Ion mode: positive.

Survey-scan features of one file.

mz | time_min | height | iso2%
401.294 | 12.15 | 1.5e2 | -
440.367 | 12.15 | 1.4e2 | -
522.360 | 12.16 | 2.8e2 | -
380.342 | 12.16 | 1.3e2 | -
379.312 | 12.16 | 1.0e2 | -
357.270 | 12.16 | 9.8e1 | -
410.354 | 12.16 | 9.3e1 | -
366.327 | 12.16 | 8.4e1 | -
454.297 | 12.24 | 2.2e2 | -
497.346 | 12.28 | 2.4e2 | -
523.364 | 12.33 | 7.9e1 | -
579.299 | 12.35 | 7.9e1 | -
335.265 | 12.36 | 8.4e1 | -
523.362 | 12.46 | 7.3e1 | -
509.289 | 12.94 | 7.1e1 | -
509.295 | 13.08 | 7.5e1 | -
338.283 | 13.11 | 9.7e1 | -
337.278 | 13.15 | 3.6e2 | -
338.285 | 13.30 | 7.7e1 | -
435.258 | 13.34 | 8.5e1 | -
966.554 | 13.51 | 7.2e1 | -
302.985 | 13.55 | 8.6e1 | -
270.100 | 13.56 | 9.8e1 | -
448.257 | 13.56 | 7.4e1 | -
483.276 | 13.69 | 2.1e2 | -
302.985 | 13.69 | 1.0e2 | -
290.614 | 13.69 | 7.1e1 | -
447.255 | 13.70 | 3.4e2 | -
302.982 | 13.70 | 9.8e1 | -
965.544 | 13.71 | 2.5e2 | 18
270.102 | 13.71 | 1.3e2 | -
311.259 | 13.72 | 1.0e3 | -
465.265 | 13.72 | 4.6e2 | -
312.266 | 13.72 | 2.8e2 | -
539.195 | 13.72 | 2.1e2 | -
505.259 | 13.72 | 1.9e2 | -
270.099 | 13.72 | 1.2e2 | -
336.335 | 13.73 | 7.7e1 | -
541.195 | 13.74 | 9.4e1 | -
417.249 | 13.81 | 7.3e1 | -
139.991 | 13.98 | 7.0e1 | -
279.234 | 14.13 | 5.2e2 | -
335.158 | 14.13 | 2.3e2 | -
337.152 | 14.16 | 1.1e2 | -
270.098 | 14.43 | 9.0e1 | -
311.262 | 14.50 | 1.6e2 | -
256.268 | 14.59 | 2.1e2 | -
270.100 | 14.60 | 1.3e2 | -
637.308 | 14.65 | 4.3e2 | -
654.336 | 14.65 | 9.7e1 | -
483.278 | 14.69 | 7.7e1 | -
448.260 | 14.76 | 1.6e2 | -
311.264 | 14.82 | 1.8e2 | -
483.273 | 14.82 | 8.6e1 | -
465.265 | 14.82 | 6.7e2 | -
447.255 | 14.83 | 5.9e2 | -
540.200 | 14.83 | 7.1e1 | -
965.546 | 14.84 | 8.2e1 | -
282.284 | 14.85 | 2.1e2 | -
541.200 | 14.85 | 1.4e2 | -
467.275 | 14.86 | 1.0e2 | -
314.283 | 14.86 | 7.5e1 | -
539.198 | 14.90 | 2.0e2 | -
505.259 | 14.91 | 2.5e2 | -
541.206 | 14.93 | 1.5e2 | -
540.200 | 14.95 | 7.2e1 | -
483.279 | 14.96 | 7.6e1 | -
337.173 | 14.97 | 1.4e2 | -
270.098 | 14.97 | 1.2e2 | -
314.280 | 15.00 | 7.0e1 | -
313.278 | 15.03 | 2.8e2 | -
308.302 | 15.08 | 7.2e1 | -
111.017 | 15.11 | 7.5e2 | -
112.016 | 15.16 | 4.0e2 | -
100.509 | 15.16 | 2.5e2 | -
541.210 | 15.16 | 1.4e2 | -
143.963 | 15.18 | 1.1e2 | -
112.519 | 15.18 | 9.4e1 | -
100.013 | 15.19 | 7.0e1 | -
508.285 | 15.20 | 7.6e1 | -
113.017 | 15.21 | 8.4e1 | -
111.522 | 15.24 | 1.3e2 | -
485.291 | 15.24 | 7.9e1 | -
314.280 | 15.24 | 7.0e1 | -
141.986 | 15.25 | 8.7e1 | -
243.890 | 15.28 | 8.8e1 | 51
593.280 | 15.30 | 7.9e2 | 11
592.273 | 15.30 | 1.0e2 | -
139.991 | 15.31 | 1.7e2 | -
141.983 | 15.32 | 9.5e1 | -
541.215 | 15.35 | 1.0e2 | -
334.317 | 15.40 | 9.7e1 | -
508.277 | 15.42 | 9.0e1 | -
141.986 | 15.42 | 7.2e1 | -
184.989 | 15.44 | 1.1e2 | -
507.275 | 15.46 | 2.9e2 | -
140.996 | 15.56 | 7.1e1 | -
564.552 | 15.59 | 7.1e1 | -
406.336 | 15.65 | 9.6e1 | -
338.349 | 15.66 | 1.6e2 | -
552.559 | 15.76 | 7.3e1 | -
395.226 | 15.78 | 1.8e2 | -
580.582 | 15.78 | 8.0e1 | -
578.566 | 15.80 | 7.4e1 | -
552.551 | 15.82 | 7.0e1 | -
580.580 | 15.84 | 7.6e1 | -
592.585 | 15.86 | 7.5e1 | -
606.600 | 15.88 | 7.6e1 | -
566.569 | 15.90 | 8.3e1 | -
285.304 | 15.95 | 1.6e2 | -
284.297 | 15.96 | 6.4e2 | -
578.564 | 16.00 | 8.1e1 | -
311.314 | 16.02 | 1.1e3 | -
619.614 | 16.02 | 1.1e2 | -
620.617 | 16.02 | 1.1e2 | -
367.292 | 16.02 | 8.2e1 | -
608.607 | 16.02 | 7.5e1 | -
310.294 | 16.02 | 2.1e3 | -
293.289 | 16.02 | 1.7e2 | -
606.593 | 16.06 | 7.0e1 | -
578.570 | 16.08 | 7.6e1 | -
580.584 | 16.10 | 8.2e1 | -
592.583 | 16.10 | 7.4e1 | -
618.599 | 16.10 | 7.0e1 | -
604.583 | 16.12 | 7.2e1 | -
319.306 | 16.16 | 2.7e2 | -
338.347 | 16.16 | 9.5e1 | -
336.325 | 16.17 | 1.2e3 | -
337.335 | 16.17 | 3.9e2 | -
580.587 | 16.20 | 7.9e1 | -
594.602 | 16.20 | 7.8e1 | -
633.162 | 16.26 | 1.1e2 | -
606.597 | 16.45 | 7.4e1 | -
610.191 | 16.46 | 9.3e1 | -
101.072 | 16.51 | 1.5e2 | -
144.986 | 16.52 | 8.7e1 | -
324.333 | 16.52 | 1.9e2 | -
413.271 | 16.66 | 7.3e2 | -
391.289 | 16.66 | 5.6e2 | -
149.025 | 16.66 | 1.5e2 | -
803.548 | 16.66 | 1.2e2 | -
436.348 | 16.66 | 9.1e1 | -
393.302 | 16.69 | 2.4e2 | -
338.308 | 16.98 | 2.7e3 | -
340.380 | 16.99 | 1.0e3 | -
339.285 | 16.99 | 1.0e3 | -
339.138 | 16.99 | 7.5e2 | -
321.319 | 16.99 | 6.5e2 | -
339.890 | 16.99 | 5.1e2 | -
340.785 | 16.99 | 4.6e2 | -
340.171 | 16.99 | 2.8e2 | -
266.177 | 16.99 | 2.6e2 | -
341.301 | 16.99 | 2.2e2 | -
340.273 | 16.99 | 2.0e2 | -
341.162 | 16.99 | 1.8e2 | -
374.311 | 16.99 | 8.2e1 | -
675.681 | 17.00 | 3.9e3 | 13
338.876 | 17.00 | 1.5e3 | -
338.776 | 17.00 | 1.5e3 | -
340.034 | 17.00 | 7.2e2 | -
406.331 | 17.00 | 5.0e2 | -
339.658 | 17.00 | 3.9e2 | -
339.797 | 17.00 | 2.1e2 | -
339.518 | 17.00 | 1.8e2 | -
322.326 | 17.00 | 1.7e2 | -
284.188 | 17.00 | 1.0e2 | -
303.311 | 17.00 | 8.2e1 | -
228.199 | 17.01 | 3.0e2 | -
360.329 | 17.01 | 9.7e1 | -
697.665 | 17.01 | 9.2e1 | 20
312.330 | 17.01 | 3.3e2 | -
250.182 | 17.03 | 3.3e2 | -
564.548 | 17.08 | 8.1e1 | -
566.567 | 17.11 | 7.4e1 | -
618.593 | 17.12 | 7.3e1 | -
750.528 | 17.13 | 4.8e2 | 15
708.518 | 17.13 | 2.9e2 | -
764.539 | 17.13 | 2.7e2 | -
686.444 | 17.13 | 1.0e2 | -
663.465 | 17.14 | 1.7e2 | -
694.504 | 17.14 | 1.4e2 | -
685.443 | 17.15 | 2.1e2 | -
763.529 | 17.15 | 1.5e2 | -
742.505 | 17.15 | 1.4e2 | -
620.613 | 17.15 | 9.1e1 | -
552.551 | 17.15 | 6.9e1 | -
764.545 | 17.16 | 2.4e2 | -
632.610 | 17.17 | 7.1e1 | -
610.629 | 17.18 | 7.1e1 | -
592.583 | 17.20 | 8.0e1 | -
610.616 | 17.20 | 7.0e1 | -
566.568 | 17.23 | 8.0e1 | -
646.625 | 17.23 | 7.4e1 | -
594.597 | 17.24 | 9.1e1 | -
604.579 | 17.24 | 7.7e1 | -
648.641 | 17.25 | 9.0e1 | -
622.621 | 17.25 | 8.5e1 | -
636.636 | 17.25 | 8.5e1 | -
580.575 | 17.27 | 7.9e1 | -
578.567 | 17.28 | 8.8e1 | -
608.615 | 17.29 | 9.3e1 | -
606.597 | 17.29 | 8.4e1 | -
592.585 | 17.30 | 8.0e1 | -
632.622 | 17.32 | 7.9e1 | -
630.593 | 17.32 | 7.1e1 | -
650.652 | 17.34 | 7.7e1 | -
564.549 | 17.34 | 7.1e1 | -
338.349 | 17.36 | 1.1e2 | -
636.645 | 17.36 | 8.2e1 | -
568.578 | 17.38 | 7.1e1 | -
634.625 | 17.41 | 8.3e1 | -
608.608 | 17.42 | 8.5e1 | -
616.587 | 17.42 | 7.0e1 | -
578.567 | 17.43 | 7.2e1 | -
580.585 | 17.44 | 7.1e1 | -
596.613 | 17.45 | 8.0e1 | -
646.622 | 17.45 | 7.3e1 | -
582.595 | 17.45 | 6.9e1 | -
620.614 | 17.49 | 8.6e1 | -
594.591 | 17.50 | 7.5e1 | -
648.636 | 17.50 | 7.3e1 | -
662.657 | 17.50 | 7.1e1 | -
566.568 | 17.50 | 7.0e1 | -
580.573 | 17.52 | 1.0e2 | -
636.640 | 17.53 | 8.0e1 | -
608.616 | 17.54 | 8.5e1 | -
592.578 | 17.54 | 7.7e1 | -
604.575 | 17.55 | 7.0e1 | -
662.651 | 17.56 | 6.9e1 | -
171.185 | 17.58 | 3.5e2 | -
100.113 | 17.58 | 1.9e2 | -
201.237 | 17.58 | 7.9e1 | -
102.129 | 17.59 | 9.3e1 | -
578.561 | 17.62 | 7.2e1 | -
226.956 | 17.65 | 1.1e2 | -
618.590 | 17.65 | 8.2e1 | -
660.638 | 17.67 | 8.2e1 | -
622.623 | 17.68 | 1.0e2 | -
632.605 | 17.68 | 7.9e1 | -
604.578 | 17.69 | 7.4e1 | -
590.566 | 17.69 | 7.3e1 | -
636.647 | 17.70 | 9.7e1 | -
616.582 | 17.70 | 7.1e1 | -
608.607 | 17.71 | 9.4e1 | -
620.607 | 17.71 | 9.0e1 | -
606.595 | 17.71 | 9.0e1 | -
634.624 | 17.71 | 8.4e1 | -
648.644 | 17.71 | 8.0e1 | -
566.562 | 17.71 | 7.5e1 | -
608.615 | 17.72 | 1.0e2 | -
646.616 | 17.72 | 7.1e1 | -
596.614 | 17.73 | 7.1e1 | -
592.588 | 17.74 | 9.5e1 | -
580.581 | 17.74 | 8.5e1 | -
636.632 | 17.76 | 9.2e1 | -
594.593 | 17.77 | 9.3e1 | -
618.593 | 17.77 | 7.4e1 | -
650.647 | 17.78 | 8.0e1 | -
105.956 | 17.78 | 7.4e1 | -
144.983 | 17.79 | 4.0e2 | -
146.983 | 17.79 | 2.2e2 | -
103.958 | 17.79 | 1.6e2 | -
149.956 | 17.82 | 2.9e2 | -
102.510 | 17.82 | 1.0e2 | -
143.964 | 17.83 | 2.1e2 | -
243.889 | 17.83 | 1.5e2 | -
270.892 | 17.83 | 1.1e2 | -
421.806 | 17.83 | 1.1e2 | -
270.896 | 17.83 | 1.2e2 | -
201.011 | 17.83 | 8.4e1 | -
274.869 | 17.83 | 8.2e1 | -
258.888 | 17.86 | 1.3e2 | -
282.915 | 17.87 | 8.6e1 | -
241.887 | 17.88 | 4.7e2 | -
172.964 | 17.89 | 7.7e1 | -
131.934 | 17.89 | 8.1e1 | -
199.980 | 17.90 | 7.8e1 | -
158.963 | 17.91 | 3.9e2 | -
275.895 | 17.92 | 7.3e1 | -
130.969 | 17.94 | 2.2e2 | -
128.955 | 17.94 | 1.7e2 | -
139.972 | 17.94 | 8.1e1 | -
110.019 | 17.96 | 2.1e2 | -
147.971 | 17.96 | 7.0e1 | -
303.886 | 17.98 | 9.3e1 | -
141.958 | 17.99 | 6.8e2 | -
182.986 | 17.99 | 1.9e2 | -
408.796 | 17.99 | 9.1e1 | -
258.891 | 18.00 | 2.0e2 | -
159.972 | 18.00 | 8.0e1 | -
154.997 | 18.02 | 1.7e2 | -
113.963 | 18.05 | 5.7e2 | -
363.795 | 18.08 | 7.6e1 | -
287.897 | 18.10 | 1.1e2 | -
246.868 | 18.16 | 1.7e2 | -
142.965 | 18.16 | 8.6e1 | -
155.002 | 18.18 | 8.9e1 | -
130.972 | 18.27 | 7.5e1 | -
